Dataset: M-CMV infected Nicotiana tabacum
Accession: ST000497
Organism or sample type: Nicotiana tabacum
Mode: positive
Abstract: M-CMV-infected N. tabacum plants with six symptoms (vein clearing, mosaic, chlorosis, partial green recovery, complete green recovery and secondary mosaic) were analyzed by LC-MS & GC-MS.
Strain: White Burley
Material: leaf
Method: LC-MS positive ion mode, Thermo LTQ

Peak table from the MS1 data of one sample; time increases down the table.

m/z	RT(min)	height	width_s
881.8	6.05	2.0e4	3
638.4	6.05	1.6e4	4
841.7	6.05	1.5e4	3
811.6	6.05	1.3e4	4
627.7	6.06	3.4e4	3
855.0	6.06	3.0e4	1
836.8	6.06	2.9e4	2
216.3	6.06	2.5e4	4
633.8	6.06	2.5e4	4
933.9	6.06	2.2e4	5
926.6	6.06	2.2e4	3
192.2	6.06	1.8e4	5
602.5	6.06	1.8e4	3
819.8	6.06	1.8e4	9
860.8	6.06	1.8e4	5
788.9	6.06	1.7e4	4
302.3	6.06	1.6e4	3
974.1	6.06	1.6e4	3
184.3	6.06	1.5e4	4
195.9	6.06	1.5e4	3
943.2	6.06	1.5e4	3
190.2	6.06	1.5e4	3
752.7	6.06	1.4e4	3
461.7	6.06	1.4e4	2
705.0	6.06	1.4e4	2
835.8	6.06	1.4e4	3
898.9	6.06	1.4e4	3
721.6	6.06	1.3e4	3
271.3	6.06	1.3e4	4
705.9	6.07	5.1e4	4
105.3	6.07	4.0e4	6
901.8	6.07	2.9e4	3
820.8	6.07	2.2e4	6
923.8	6.07	2.1e4	5
648.6	6.07	1.7e4	4
893.7	6.07	1.7e4	3
989.4	6.07	1.5e4	3
972.2	6.07	1.4e4	4
921.8	6.07	1.4e4	4
628.3	6.07	5.1e4	6
850.7	6.07	4.9e4	4
462.4	6.07	2.4e4	4
882.7	6.07	2.4e4	2
975.9	6.07	1.8e4	5
866.8	6.07	1.7e4	3
925.7	6.07	1.6e4	3
765.1	6.07	1.5e4	2
443.8	6.07	1.5e4	3
842.6	6.07	1.4e4	4
892.6	6.07	1.4e4	5
846.9	6.07	1.3e4	5
239.3	6.07	1.3e4	10
907.7	6.08	6.7e4	5
852.7	6.08	3.9e4	5
853.8	6.08	3.6e4	3
849.7	6.08	3.5e4	4
904.8	6.08	3.5e4	7
634.7	6.08	2.8e4	5
847.9	6.08	2.4e4	4
789.9	6.08	1.9e4	2
910.8	6.08	1.9e4	5
949.8	6.08	1.6e4	11
934.9	6.08	1.5e4	9
898.6	6.08	1.4e4	5
884.7	6.08	1.4e4	4
755.6	6.08	1.3e4	5
878.3	6.09	2.4e4	4
876.9	6.09	1.8e4	4
834.3	6.09	1.8e4	3
650.5	6.09	1.7e4	3
889.9	6.09	1.7e4	4
649.7	6.09	1.7e4	8
767.4	6.09	1.6e4	4
633.3	6.09	1.6e4	3
369.1	6.09	1.4e4	2
927.6	6.09	1.4e4	3
838.8	6.09	1.3e4	8
796.0	6.09	3.2e4	2
624.2	6.09	1.8e4	1
833.2	6.09	1.7e4	4
935.8	6.09	1.5e4	5
937.7	6.09	1.5e4	7
668.5	6.09	1.4e4	4
982.0	6.09	1.3e4	7
905.6	6.10	6.3e4	16
814.7	6.10	3.0e4	3
787.2	6.10	2.0e4	2
717.5	6.10	2.0e4	4
822.5	6.10	1.9e4	6
791.3	6.10	1.3e4	2
691.2	6.11	2.5e4	3
192.9	6.11	2.3e4	13
817.7	6.11	1.9e4	7
433.4	6.11	1.6e4	3
826.1	6.12	6.9e4	2
408.6	6.12	6.7e4	2
909.7	6.12	4.2e4	7
557.1	6.12	3.9e4	2
426.3	6.12	3.2e4	3
690.6	6.12	2.0e4	4
